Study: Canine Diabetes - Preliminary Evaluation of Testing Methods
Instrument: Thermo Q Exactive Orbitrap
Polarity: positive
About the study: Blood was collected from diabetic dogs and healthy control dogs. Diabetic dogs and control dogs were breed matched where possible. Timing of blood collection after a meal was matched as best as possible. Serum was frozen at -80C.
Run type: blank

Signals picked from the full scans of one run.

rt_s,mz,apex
509,238.114,8.3e4
510,82.022,4.8e5
510,73.532,1.2e5
510,102.142,6.9e4
510,459.255,6.7e4
511,83.517,1.8e5
511,90.009,1.0e5
511,79.018,2.5e5
511,90.507,1.8e5
511,91.504,7.6e4
512,363.236,1.6e5
512,221.609,9.6e4
513,175.096,1.7e5
514,168.565,1.7e5
514,148.553,8.7e4
514,123.545,6.7e4
514,79.018,2.3e5
514,83.517,1.9e5
516,82.022,5.2e5
516,82.019,1.2e5
516,82.518,7.5e4
516,91.504,7.8e4
517,73.532,1.3e5
518,74.096,2.9e5
518,102.006,2.6e5
518,82.019,9.3e4
518,83.517,2.1e5
519,363.236,2.7e5
519,221.609,1.8e5
519,73.532,1.3e5
519,95.044,2.3e5
520,147.031,2.0e5
520,149.045,1.0e5
520,212.118,6.3e5
521,79.018,2.4e5
521,82.022,5.3e5
521,164.558,4.2e5
521,213.121,9.5e4
521,212.140,6.4e5
521,230.091,2.4e5
521,90.549,7.2e4
521,153.050,8.0e4
522,79.018,2.4e5
522,83.517,2.0e5
522,90.507,1.9e5
522,170.096,7.8e4
523,221.609,4.1e5
523,201.096,1.1e5
523,385.219,1.0e5
523,88.509,9.2e4
524,82.022,5.0e5
524,90.507,1.9e5
524,88.076,3.1e5
525,102.006,2.7e5
525,79.018,2.4e5
525,91.504,8.4e4
525,77.998,1.3e5
525,167.557,1.2e5
525,238.114,1.0e5
525,147.044,7.6e4
526,90.549,7.6e4
526,83.517,2.1e5
526,90.507,1.9e5
526,130.086,2.0e5
526,208.190,3.5e5
526,121.557,1.7e5
526,247.084,1.4e5
526,101.096,9.4e4
526,145.122,8.5e4
526,88.509,8.4e4
526,89.060,3.7e5
526,142.122,2.4e5
526,142.572,1.4e5
526,150.056,8.0e4
527,84.064,4.0e5
527,83.517,1.9e5
527,130.562,1.8e5
527,167.070,8.2e4
527,217.133,1.3e5
527,123.040,9.4e4
527,91.504,8.7e4
527,82.022,5.2e5
527,130.122,9.1e4
528,82.537,3.3e5
528,90.507,1.8e5
528,95.044,2.5e5
528,74.096,2.7e5
528,79.018,2.5e5
529,79.018,2.1e5
529,82.537,3.1e5
529,99.014,1.9e5
529,82.019,1.2e5
530,82.022,5.3e5
530,90.507,1.8e5
530,77.999,1.3e5
530,140.054,1.6e5
530,90.507,1.6e5
531,82.022,5.2e5
531,83.517,1.8e5
531,73.532,1.3e5
531,197.115,1.4e5
531,202.143,9.2e4
531,160.567,7.1e4
531,184.133,6.8e4
532,175.133,7.0e4
532,82.537,3.0e5
532,179.063,3.6e5
533,245.138,2.3e5
533,171.564,1.3e5
533,90.507,2.0e5
534,79.018,2.1e5
534,82.022,5.1e5
535,111.116,7.7e4
535,234.133,2.0e5
535,169.057,1.4e5
535,83.517,2.0e5
535,82.022,4.8e5
535,74.096,2.7e5
535,90.507,2.2e5
535,150.128,1.2e5
535,82.019,1.0e5
536,102.006,2.6e5
536,79.018,2.3e5
536,345.226,1.1e5
536,201.096,9.7e4
536,221.609,9.5e4
536,363.237,2.0e5
536,235.153,8.2e4
536,271.115,7.0e4
536,213.184,1.8e5
536,177.163,1.1e5
536,253.177,2.6e5
536,257.135,1.6e5
536,195.174,1.4e5
537,331.208,3.0e5
537,326.253,1.1e5
537,309.226,2.6e5
537,365.120,2.1e5
537,83.517,1.9e5
537,73.532,1.4e5
537,101.925,6.9e4
538,97.991,4.3e5
538,82.537,3.3e5
538,129.127,2.0e5
538,153.054,3.2e5
538,83.517,1.8e5
538,207.099,1.2e5
538,155.504,1.2e5
538,90.549,7.6e4
538,329.268,7.0e4
538,202.143,7.0e4
539,102.141,7.2e4
539,102.007,2.8e5
539,82.022,5.7e5
539,90.507,2.2e5
539,186.018,1.8e5
540,88.076,3.0e5
540,79.018,2.2e5
540,201.096,1.1e5
540,363.237,2.7e5
540,296.970,9.9e4
540,221.609,4.0e5
540,385.219,9.1e4
540,291.194,8.8e4
540,346.230,7.6e4
541,82.537,3.2e5
541,82.019,1.1e5
541,88.076,2.9e5
541,252.216,7.6e4
542,207.159,5.4e5
542,229.141,3.8e5
542,224.185,3.2e5
542,126.005,7.7e4
542,82.022,5.6e5
542,168.016,3.6e5
543,74.096,2.8e5
543,79.018,2.1e5
543,380.263,2.0e5
543,146.499,1.1e5
543,222.110,9.7e4
543,345.226,3.4e5
543,327.216,8.5e4
543,101.926,8.2e4
543,125.071,2.0e5
543,129.066,1.9e5
543,139.086,1.8e5
543,111.055,1.7e5
543,113.071,1.7e5
543,141.102,1.2e5
543,127.086,1.1e5
543,177.127,9.5e4
543,123.055,9.1e4
543,102.141,8.6e4
543,84.081,7.4e4
543,110.060,6.8e4
544,73.532,1.3e5
544,90.507,2.1e5
544,83.517,2.0e5
544,73.532,1.2e5
545,79.018,1.9e5
